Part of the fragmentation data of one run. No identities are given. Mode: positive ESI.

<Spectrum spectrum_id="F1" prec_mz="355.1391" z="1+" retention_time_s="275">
<mz>161.0964 175.1111 187.1118 203.1064 217.0862 217.1220 227.1073 231.1018 245.1177 263.1280 273.1122 273.1483 277.1077 291.1223 309.1337 319.1180 337.1263 355.1360</mz>
<intensity>442 406 414 540 436 489 435 571 768 504 735 432 429 999 410 736 947 399</intensity>
</Spectrum>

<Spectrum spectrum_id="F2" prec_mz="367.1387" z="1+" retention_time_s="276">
<mz>173.0960 215.1067 229.1225 243.1018 257.1168 261.1110 275.1276 285.1121 285.1484 289.1073 303.1226 303.1587 321.1346 331.1175 331.1544 349.1298 349.1678 367.1382</mz>
<intensity>366 551 533 471 560 395 528 575 381 394 890 372 678 718 370 999 379 983</intensity>
</Spectrum>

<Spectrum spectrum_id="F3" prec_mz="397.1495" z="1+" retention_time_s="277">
<mz>227.1074 229.1226 231.1009 245.1174 259.1328 273.1125 287.1276 301.1072 305.1378 315.1222 319.1179 333.1334 343.1181 351.1457 361.1283 361.1658 379.1381 397.1517</mz>
<intensity>474 408 430 422 401 582 661 482 444 832 409 999 480 599 840 430 887 813</intensity>
</Spectrum>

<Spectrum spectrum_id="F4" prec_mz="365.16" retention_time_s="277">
<mz>173.0963 213.1274 217.1223 227.1071 241.1228 255.1017 255.1374 273.1129 273.1487 283.1330 301.1070 301.1433 319.1180 319.1550 329.1385 347.1129 347.1524 365.1635</mz>
<intensity>268 294 287 322 307 291 411 372 260 440 419 644 379 320 611 406 602 999</intensity>
</Spectrum>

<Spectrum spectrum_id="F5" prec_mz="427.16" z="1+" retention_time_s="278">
<mz>109.0649 173.0962 201.0912 229.1221 245.1180 257.1179 271.1328 285.1123 303.1223 317.1379 327.1235 331.1177 345.1334 349.1285 363.1435 373.1291 391.1379 409.1507</mz>
<intensity>317 421 326 362 328 320 371 342 454 470 447 320 695 466 704 373 999 762</intensity>
</Spectrum>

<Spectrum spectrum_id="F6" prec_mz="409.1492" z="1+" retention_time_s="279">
<mz>229.1209 239.1074 255.1381 257.1176 271.1316 281.1170 285.1122 299.1277 303.1235 317.1385 327.1226 327.1599 331.1190 345.1345 363.1454 373.1285 391.1398 409.1490</mz>
<intensity>278 241 229 285 244 240 282 465 287 369 393 244 233 601 444 449 605 999</intensity>
</Spectrum>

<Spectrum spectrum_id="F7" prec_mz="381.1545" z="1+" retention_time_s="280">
<mz>171.1172 211.1112 215.1069 229.1219 243.1019 253.1231 257.1175 271.1327 275.1278 285.1120 289.1439 299.1275 317.1023 317.1386 335.1497 345.1343 363.1457 381.1559</mz>
<intensity>365 364 424 517 381 355 531 702 336 363 435 599 379 844 539 702 999 937</intensity>
</Spectrum>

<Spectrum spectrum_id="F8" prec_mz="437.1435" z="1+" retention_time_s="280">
<mz>173.0964 211.1124 227.1059 241.1228 253.1220 281.1166 283.1317 299.1288 313.1435 327.1228 355.1180 355.1554 373.1235 373.1705 401.1225 401.1662 419.1353 419.1852</mz>
<intensity>485 553 576 493 466 520 532 653 484 496 568 625 716 713 539 816 999 800</intensity>
</Spectrum>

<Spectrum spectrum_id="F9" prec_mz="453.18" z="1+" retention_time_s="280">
<mz>123.0806 215.1074 283.1327 297.1099 297.1490 311.1281 315.1225 343.1173 343.1519 353.1383 357.1345 361.1288 371.1501 389.1617 417.1596 435.1762 435.3352 453.1853</mz>
<intensity>356 362 387 342 346 324 352 346 428 347 337 320 649 603 700 685 344 999</intensity>
</Spectrum>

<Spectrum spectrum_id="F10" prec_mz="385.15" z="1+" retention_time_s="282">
<mz>109.0650 173.0963 205.0861 215.1080 233.1170 243.1017 257.1173 261.1118 275.1277 285.1110 289.1069 303.1219 307.1174 321.1333 331.1172 339.1458 349.1282 367.1371</mz>
<intensity>391 471 386 420 388 515 582 675 739 397 500 791 551 999 387 429 854 555</intensity>
</Spectrum>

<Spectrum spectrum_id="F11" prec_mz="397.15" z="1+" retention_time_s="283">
<mz>157.1013 215.1068 227.1070 241.1222 245.1167 273.1122 287.1279 315.1223 315.1586 319.1196 333.1332 343.1204 343.1504 351.1428 361.1249 365.1300 379.1365 397.1461</mz>
<intensity>373 370 420 391 399 682 568 788 501 429 999 374 370 602 571 438 759 783</intensity>
</Spectrum>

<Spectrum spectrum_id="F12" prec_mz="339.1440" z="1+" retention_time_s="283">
<mz>159.0808 159.1170 173.0963 177.0905 187.1120 189.0911 201.0912 215.1068 229.1224 233.1165 247.1329 257.1173 261.1120 275.1277 293.1389 303.1226 321.1345 339.1469</mz>
<intensity>338 350 373 351 489 370 352 495 613 476 464 530 510 999 537 726 845 779</intensity>
</Spectrum>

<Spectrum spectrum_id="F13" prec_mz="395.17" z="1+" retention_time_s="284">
<mz>173.0961 243.1013 257.1165 285.1127 285.1486 313.1088 313.1429 317.1398 331.1187 331.1544 341.1389 345.1436 349.1286 359.1122 359.1503 377.1229 377.1636 395.1736</mz>
<intensity>456 485 475 428 507 452 593 417 672 634 436 532 547 450 763 678 999 839</intensity>
</Spectrum>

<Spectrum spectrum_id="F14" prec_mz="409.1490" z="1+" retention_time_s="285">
<mz>229.1215 239.1077 241.1219 253.1217 257.1164 281.1173 285.1123 299.1276 317.1383 327.1227 331.1189 345.1341 363.1454 373.1265 373.1679 391.1372 391.1806 409.1496</mz>
<intensity>235 220 221 206 229 219 285 362 256 322 217 592 364 313 227 546 206 999</intensity>
</Spectrum>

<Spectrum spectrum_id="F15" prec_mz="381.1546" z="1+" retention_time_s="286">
<mz>157.1008 213.0909 227.1071 231.1016 241.1222 259.1321 273.1130 273.1452 301.1070 301.1436 319.1176 319.1547 329.1389 337.1277 347.1130 347.1499 365.1177 365.1625</mz>
<intensity>611 647 534 606 556 658 600 536 939 821 999 712 628 767 786 805 961 835</intensity>
</Spectrum>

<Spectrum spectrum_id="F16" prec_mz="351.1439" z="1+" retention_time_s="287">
<mz>145.1010 157.1012 171.1173 199.1118 213.1275 227.1070 231.1020 241.1229 245.1173 259.1331 269.1172 287.1277 305.1382 315.1222 315.1597 333.1343 333.1717 351.1460</mz>
<intensity>240 250 290 281 254 262 247 353 324 403 368 639 599 406 246 778 235 999</intensity>
</Spectrum>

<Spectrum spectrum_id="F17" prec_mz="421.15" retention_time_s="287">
<mz>171.1168 255.1024 269.1180 283.1331 311.1271 311.1636 315.1233 329.1391 339.1224 339.1608 357.1328 357.1741 375.1466 385.1232 385.1663 403.1346 403.1806 421.1490</mz>
<intensity>127 131 133 129 151 121 116 130 136 160 211 161 207 161 118 281 172 999</intensity>
</Spectrum>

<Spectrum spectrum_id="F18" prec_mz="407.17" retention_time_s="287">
<mz>241.1225 255.1381 283.0964 283.1273 297.1110 297.1479 301.1429 315.1592 325.1435 329.1393 343.1176 343.1553 353.1364 361.1643 371.1516 389.1231 389.1653 407.1733</mz>
<intensity>201 232 199 210 222 277 260 219 310 208 354 480 208 258 358 362 497 999</intensity>
</Spectrum>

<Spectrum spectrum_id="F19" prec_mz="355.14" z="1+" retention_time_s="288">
<mz>159.1168 161.0963 173.0962 203.1060 217.1226 221.1168 227.1065 231.1023 231.1384 245.1174 263.1283 273.1119 277.1068 291.1222 309.1339 319.1172 319.1539 337.1285</mz>
<intensity>508 423 520 477 561 467 412 597 424 954 513 918 591 999 640 883 644 976</intensity>
</Spectrum>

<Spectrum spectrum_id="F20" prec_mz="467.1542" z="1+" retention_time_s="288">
<mz>123.0801 255.1384 285.1475 329.1386 339.1603 343.1172 343.1560 357.1342 357.1701 367.1540 375.1448 385.1279 385.1689 403.1349 421.1514 431.1709 447.3472 449.1327</mz>
<intensity>575 530 520 597 543 721 554 559 572 728 599 587 983 999 554 691 560 849</intensity>
</Spectrum>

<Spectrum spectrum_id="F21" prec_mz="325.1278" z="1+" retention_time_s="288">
<mz>173.0964 177.0905 187.1116 191.1064 215.1074 217.1227 219.1019 233.1163 243.1018 247.0963 261.1114 261.1490 279.1231 289.1077 289.1439 307.1171 307.1568 325.1280</mz>
<intensity>523 439 436 518 611 605 666 796 489 457 919 484 868 478 641 999 824 852</intensity>
</Spectrum>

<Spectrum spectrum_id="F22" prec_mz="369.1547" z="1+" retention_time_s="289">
<mz>173.0963 189.0912 199.1114 203.1066 217.1222 231.1013 245.1168 259.1328 263.1273 273.1123 287.1276 291.1224 305.1018 305.1377 315.1226 323.1499 333.1330 351.1454</mz>
<intensity>360 392 351 472 526 410 581 685 374 452 701 398 343 999 428 422 852 856</intensity>
</Spectrum>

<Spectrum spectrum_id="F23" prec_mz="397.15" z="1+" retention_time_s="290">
<mz>215.1072 241.1224 245.1166 255.1009 269.1173 273.1120 287.1276 301.1064 305.1376 315.1221 315.1585 319.1189 333.1338 343.1181 351.1435 361.1284 379.1356 397.1462</mz>
<intensity>398 458 492 478 409 471 671 463 501 770 481 400 959 412 595 778 901 999</intensity>
</Spectrum>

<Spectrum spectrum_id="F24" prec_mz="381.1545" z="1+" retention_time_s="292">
<mz>173.0963 185.1324 187.1119 215.1065 229.1222 243.1018 243.1377 257.1170 271.1326 275.1278 289.1434 299.1274 303.1227 317.1388 335.1500 345.1343 363.1455 381.1552</mz>
<intensity>383 388 327 396 468 323 510 504 654 425 495 756 376 977 461 748 999 966</intensity>
</Spectrum>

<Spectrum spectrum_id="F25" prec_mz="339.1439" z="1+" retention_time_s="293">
<mz>111.0804 139.0500 145.1012 173.0961 187.1115 191.1067 201.0911 215.1070 229.1223 233.1166 247.1327 257.1176 261.1126 275.1281 293.1384 303.1225 321.1342 339.1445</mz>
<intensity>999 577 292 330 501 311 304 380 626 447 436 487 351 796 602 567 771 677</intensity>
</Spectrum>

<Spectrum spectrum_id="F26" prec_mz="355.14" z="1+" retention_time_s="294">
<mz>173.1329 175.1117 189.0916 203.1064 213.0909 217.1221 231.1023 245.1171 249.1119 263.1269 273.1121 273.1485 277.1065 291.1223 309.1325 319.1178 319.1551 337.1286</mz>
<intensity>440 470 491 511 470 656 755 899 534 607 918 458 527 999 534 873 472 865</intensity>
</Spectrum>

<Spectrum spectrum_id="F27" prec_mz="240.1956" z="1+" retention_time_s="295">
<mz>86.0602 87.0441 98.0601 104.0707 116.0707 170.1178 172.1333 240.1959</mz>
<intensity>107 276 76 999 100 84 565 798</intensity>
</Spectrum>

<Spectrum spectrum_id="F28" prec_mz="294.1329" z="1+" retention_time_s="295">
<mz>138.0915 139.0388 150.0914 202.1225 206.1173 230.1178 248.1277 258.1123 276.1227 294.1335</mz>
<intensity>161 86 549 87 55 142 103 550 928 999</intensity>
</Spectrum>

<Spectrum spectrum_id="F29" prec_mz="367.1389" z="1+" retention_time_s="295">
<mz>171.1170 215.1074 229.1222 243.1015 243.1386 257.1174 261.1113 275.1280 285.1122 285.1483 303.1227 303.1587 321.1337 331.1176 331.1542 349.1294 349.1667 367.1388</mz>
<intensity>350 484 425 433 370 562 444 492 539 512 919 461 701 518 549 831 554 999</intensity>
</Spectrum>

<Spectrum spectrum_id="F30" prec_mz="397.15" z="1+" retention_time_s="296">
<mz>157.1012 215.1067 227.1073 229.1227 245.1174 273.1122 287.1274 305.1385 315.1218 315.1588 319.1180 333.1331 333.1696 351.1447 361.1259 361.1684 379.1366 397.1473</mz>
<intensity>511 400 498 403 540 618 745 445 704 507 480 999 420 554 788 502 754 938</intensity>
</Spectrum>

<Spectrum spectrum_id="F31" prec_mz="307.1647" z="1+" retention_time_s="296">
<mz>100.1121 142.1227 149.0235 159.1172 201.0911 215.1071 243.1011 243.1377 247.1446 248.1283 261.1109 261.1453 265.1546 271.1333 275.1389 289.1100 289.1534 307.1644</mz>
<intensity>353 104 822 87 107 110 150 108 621 248 125 86 259 85 188 110 546 999</intensity>
</Spectrum>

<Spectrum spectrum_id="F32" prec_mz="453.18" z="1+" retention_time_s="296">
<mz>109.0649 123.0806 173.0966 241.1217 283.1334 311.1266 315.1230 325.1430 329.1393 343.1542 371.1496 375.1438 389.1613 399.1450 417.1565 435.1713 447.3472 453.1809</mz>
<intensity>338 336 349 322 453 385 360 491 324 387 679 519 781 320 614 758 366 999</intensity>
</Spectrum>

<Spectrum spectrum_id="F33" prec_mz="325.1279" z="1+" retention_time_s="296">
<mz>173.0962 175.1122 187.1111 191.1072 201.0907 215.1074 219.1015 233.1166 243.1011 247.0968 261.1121 261.1479 279.1225 289.1121 289.1396 307.1176 307.1543 325.1287</mz>
<intensity>569 491 468 488 461 671 549 609 464 516 999 461 747 510 537 823 710 832</intensity>
</Spectrum>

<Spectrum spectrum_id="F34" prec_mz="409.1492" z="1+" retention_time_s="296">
<mz>227.1079 229.1213 239.1079 257.1175 271.1330 285.1123 299.1277 303.1230 327.1225 327.1600 331.1187 345.1342 363.1425 373.1249 373.1700 391.1357 391.1796 409.1489</mz>
<intensity>226 213 219 245 213 326 351 223 323 248 205 478 333 333 235 532 231 999</intensity>
</Spectrum>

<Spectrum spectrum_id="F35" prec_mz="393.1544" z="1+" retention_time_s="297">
<mz>173.0960 213.0920 215.1068 227.1068 241.1221 255.1385 269.1173 283.1326 285.1485 287.1285 301.1431 311.1275 315.1228 329.1386 347.1499 357.1344 375.1433 393.1562</mz>
<intensity>166 164 194 222 242 184 325 285 206 223 270 397 265 562 398 456 573 999</intensity>
</Spectrum>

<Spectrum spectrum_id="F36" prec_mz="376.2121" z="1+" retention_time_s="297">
<mz>93.0697 107.0856 109.0647 111.0800 125.0963 153.0912 206.1177 298.1796 313.1279 316.1909 330.1366 332.2221 340.1905 341.1229 358.1287 358.2025 359.1315 376.2108</mz>
<intensity>13 32 7 7 13 29 159 28 13 23 8 47 17 9 12 112 11 999</intensity>
</Spectrum>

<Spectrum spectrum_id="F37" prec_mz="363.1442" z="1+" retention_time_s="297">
<mz>171.1167 183.1167 197.0965 211.1124 225.1276 229.1216 243.1379 253.1228 257.1169 271.1330 299.1279 299.1643 317.1388 327.1230 327.1605 345.1349 345.1721 363.1452</mz>
<intensity>174 170 165 166 168 166 161 298 211 308 415 206 467 222 188 515 261 999</intensity>
</Spectrum>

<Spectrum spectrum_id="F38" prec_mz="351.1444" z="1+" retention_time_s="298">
<mz>157.1014 171.1169 199.1113 213.1278 227.1071 241.1227 245.1172 259.1324 269.1174 273.1125 287.1275 287.1639 305.1379 315.1222 315.1588 333.1342 333.1722 351.1446</mz>
<intensity>289 263 313 241 382 379 370 395 252 248 637 381 527 424 314 756 240 999</intensity>
</Spectrum>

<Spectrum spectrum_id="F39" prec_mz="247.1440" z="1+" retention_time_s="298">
<mz>174.0915 174.1278 202.1228 212.1072 229.1368 230.1178 247.1445</mz>
<intensity>143 103 999 92 41 299 645</intensity>
</Spectrum>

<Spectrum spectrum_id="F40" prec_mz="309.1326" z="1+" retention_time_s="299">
<mz>157.1018 159.1169 161.0962 171.1171 175.0753 175.1122 189.0914 199.1123 203.1069 215.1200 217.1232 231.1018 245.1172 245.1523 263.1283 273.1122 291.1240 309.1371</mz>
<intensity>343 319 327 312 276 471 462 299 575 291 613 392 816 327 708 430 789 999</intensity>
</Spectrum>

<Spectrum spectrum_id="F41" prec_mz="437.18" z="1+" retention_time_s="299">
<mz>215.1074 241.1225 271.1328 281.1539 285.1120 309.1483 313.1438 327.1594 355.1547 359.1500 373.1227 373.1692 383.1499 391.1774 401.1226 401.1656 419.1293 419.1781</mz>
<intensity>394 402 464 405 379 473 499 447 666 433 455 685 385 401 484 607 387 999</intensity>
</Spectrum>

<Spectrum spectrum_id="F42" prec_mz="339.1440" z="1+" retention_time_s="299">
<mz>157.1015 159.1173 173.0966 187.1120 215.1071 229.1228 231.1387 233.1171 247.1332 257.1175 261.1106 275.1280 293.1381 303.1227 303.1593 321.1341 321.1706 339.1438</mz>
<intensity>335 318 340 383 420 456 341 336 539 437 336 937 744 611 324 798 330 999</intensity>
</Spectrum>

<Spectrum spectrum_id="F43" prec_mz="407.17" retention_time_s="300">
<mz>211.1118 225.1272 255.1384 269.1181 283.1328 297.1486 301.1439 315.1227 325.1439 329.1395 343.1174 343.1550 361.1281 361.1681 371.1503 389.1220 389.1623 407.1730</mz>
<intensity>187 182 239 243 224 251 264 271 352 241 269 418 235 314 438 238 488 999</intensity>
</Spectrum>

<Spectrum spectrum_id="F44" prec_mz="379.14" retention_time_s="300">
<mz>227.1072 241.1234 255.1389 269.1177 269.1511 273.1126 287.1278 297.1114 297.1480 315.1223 315.1587 333.1330 333.1706 343.1179 343.1555 361.1289 361.1669 379.1382</mz>
<intensity>206 208 221 271 203 211 304 198 225 407 354 333 224 209 264 396 436 999</intensity>
</Spectrum>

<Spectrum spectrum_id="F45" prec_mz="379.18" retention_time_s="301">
<mz>199.1123 227.1070 241.1225 255.1016 255.1391 269.1174 287.1280 297.1120 297.1484 315.1225 315.1595 333.1333 333.1716 343.1177 343.1556 361.1294 361.1680 379.1791</mz>
<intensity>460 512 576 458 460 610 575 560 608 996 902 779 472 556 701 999 881 963</intensity>
</Spectrum>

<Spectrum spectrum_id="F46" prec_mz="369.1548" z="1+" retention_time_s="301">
<mz>157.1016 177.0914 199.1125 203.1070 217.1221 227.1079 231.1021 241.1232 245.1176 259.1329 273.1122 287.1273 291.1223 305.1379 315.1224 323.1484 333.1326 351.1434</mz>
<intensity>355 324 365 360 490 366 358 364 639 636 338 999 432 944 328 450 686 775</intensity>
</Spectrum>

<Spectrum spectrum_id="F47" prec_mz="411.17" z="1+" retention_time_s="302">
<mz>215.1070 227.1079 241.1219 269.1169 283.1320 287.1276 301.1428 311.1271 315.1217 329.1382 333.1349 347.1127 347.1492 357.1333 365.1613 375.1441 393.1545 411.1679</mz>
<intensity>623 449 519 522 515 605 730 513 628 978 506 465 922 489 482 827 893 999</intensity>
</Spectrum>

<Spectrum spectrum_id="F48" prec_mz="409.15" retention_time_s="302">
<mz>227.1084 253.1222 257.1173 271.1325 285.1138 285.1449 299.1274 327.1223 327.1598 331.1183 345.1342 345.1706 363.1442 373.1251 373.1715 391.1359 391.1814 409.1470</mz>
<intensity>211 216 278 237 240 251 311 310 287 250 478 218 301 342 204 550 209 999</intensity>
</Spectrum>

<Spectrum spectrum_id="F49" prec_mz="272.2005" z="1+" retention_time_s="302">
<mz>94.0652 95.0856 107.0856 121.1013 123.0805 135.1169 161.1324 172.1125 179.1433 272.2006</mz>
<intensity>457 72 45 801 348 999 59 41 277 522</intensity>
</Spectrum>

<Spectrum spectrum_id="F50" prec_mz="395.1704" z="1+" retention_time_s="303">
<mz>229.1216 243.1382 253.1227 257.1177 267.1382 271.1312 285.1142 285.1479 313.1432 317.1394 331.1171 331.1547 349.1266 349.1656 359.1496 377.1242 377.1656 395.1725</mz>
<intensity>393 396 405 548 385 457 456 406 669 459 542 999 459 385 799 668 827 855</intensity>
</Spectrum>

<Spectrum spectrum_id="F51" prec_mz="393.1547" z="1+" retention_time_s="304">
<mz>157.1015 197.1321 227.1068 241.1219 255.1374 269.1170 283.1326 287.1278 301.1430 311.1269 315.1229 329.1383 329.1754 333.1349 347.1499 357.1332 375.1449 393.1546</mz>
<intensity>165 186 187 216 167 233 310 210 264 308 176 453 167 167 291 287 583 999</intensity>
</Spectrum>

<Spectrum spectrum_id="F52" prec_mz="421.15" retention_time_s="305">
<mz>157.1012 267.1385 297.1115 297.1478 311.1307 311.1642 315.1234 329.1389 339.1600 357.1325 357.1710 367.1553 375.1417 385.1216 385.1695 403.1390 403.1775 421.1486</mz>
<intensity>129 126 149 140 152 159 139 193 168 278 234 124 225 148 217 256 287 999</intensity>
</Spectrum>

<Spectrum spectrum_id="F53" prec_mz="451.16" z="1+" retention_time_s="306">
<mz>109.0651 281.1166 295.1316 313.1425 327.1218 341.1390 359.1501 369.1314 369.1714 373.1288 387.1408 397.1647 405.1547 415.1380 415.1876 419.1367 433.1417 451.1580</mz>
<intensity>172 200 143 173 154 150 171 222 166 165 292 167 187 245 200 163 369 999</intensity>
</Spectrum>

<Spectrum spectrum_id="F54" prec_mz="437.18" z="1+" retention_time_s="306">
<mz>173.0966 197.0964 285.1120 295.1329 309.1477 313.1432 327.1599 341.1387 355.1549 359.1128 359.1508 373.1270 373.1681 383.1487 391.1764 401.1638 419.1294 419.1783</mz>
<intensity>414 426 417 481 465 499 590 435 654 394 416 517 737 424 400 600 422 999</intensity>
</Spectrum>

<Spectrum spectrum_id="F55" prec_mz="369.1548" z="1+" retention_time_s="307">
<mz>157.1013 161.0963 171.1170 173.0961 203.1069 217.1221 241.1225 245.1180 259.1328 277.1434 287.1276 291.1226 305.1381 315.1227 323.1486 333.1335 351.1446 369.1502</mz>
<intensity>382 380 459 400 446 493 421 671 774 408 946 460 999 415 483 937 912 450</intensity>
</Spectrum>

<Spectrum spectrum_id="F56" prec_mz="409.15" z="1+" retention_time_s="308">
<mz>241.1219 257.1173 271.1328 285.1123 285.1483 299.1277 303.1225 317.1385 327.1263 327.1546 345.1336 345.1710 363.1445 373.1236 373.1693 391.1333 391.1867 409.1444</mz>
<intensity>257 259 270 297 244 402 278 258 316 330 478 236 324 384 355 535 265 999</intensity>
</Spectrum>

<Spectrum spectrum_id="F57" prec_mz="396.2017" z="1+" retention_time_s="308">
<mz>187.1112 227.1075 229.1218 245.1168 255.1019 273.1120 287.1276 305.1378 315.1222 315.1587 319.1166 333.1333 333.1700 351.1441 361.1263 361.1681 379.1339 379.1855</mz>
<intensity>416 465 428 445 550 672 693 422 733 562 499 999 448 525 642 441 883 520</intensity>
</Spectrum>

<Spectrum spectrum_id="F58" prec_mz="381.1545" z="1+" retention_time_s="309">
<mz>215.1069 229.1225 243.1014 243.1380 257.1170 271.1329 275.1281 285.1126 289.1438 299.1277 303.1229 317.1387 321.1339 335.1501 345.1340 345.1713 363.1452 381.1549</mz>
<intensity>388 520 291 296 405 455 352 356 406 560 473 999 291 533 633 291 861 960</intensity>
</Spectrum>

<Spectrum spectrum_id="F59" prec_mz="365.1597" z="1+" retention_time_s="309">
<mz>157.1016 199.1117 213.0917 215.1064 227.1073 241.1228 255.1382 259.1320 273.1486 283.1328 301.1075 301.1432 319.1180 319.1548 329.1386 347.1124 347.1501 365.1617</mz>
<intensity>251 319 274 274 368 355 419 349 351 386 317 633 302 491 529 330 739 999</intensity>
</Spectrum>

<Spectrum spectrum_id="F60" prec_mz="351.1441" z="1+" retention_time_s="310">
<mz>171.1167 199.1122 227.1071 241.1223 243.1371 245.1171 259.1331 269.1172 269.1525 273.1121 287.1277 291.1225 305.1383 315.1222 315.1585 333.1334 333.1715 351.1443</mz>
<intensity>254 288 265 340 235 304 360 314 244 281 663 223 545 355 230 701 270 999</intensity>
</Spectrum>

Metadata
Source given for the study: environmental samples
MS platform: Q Exactive
This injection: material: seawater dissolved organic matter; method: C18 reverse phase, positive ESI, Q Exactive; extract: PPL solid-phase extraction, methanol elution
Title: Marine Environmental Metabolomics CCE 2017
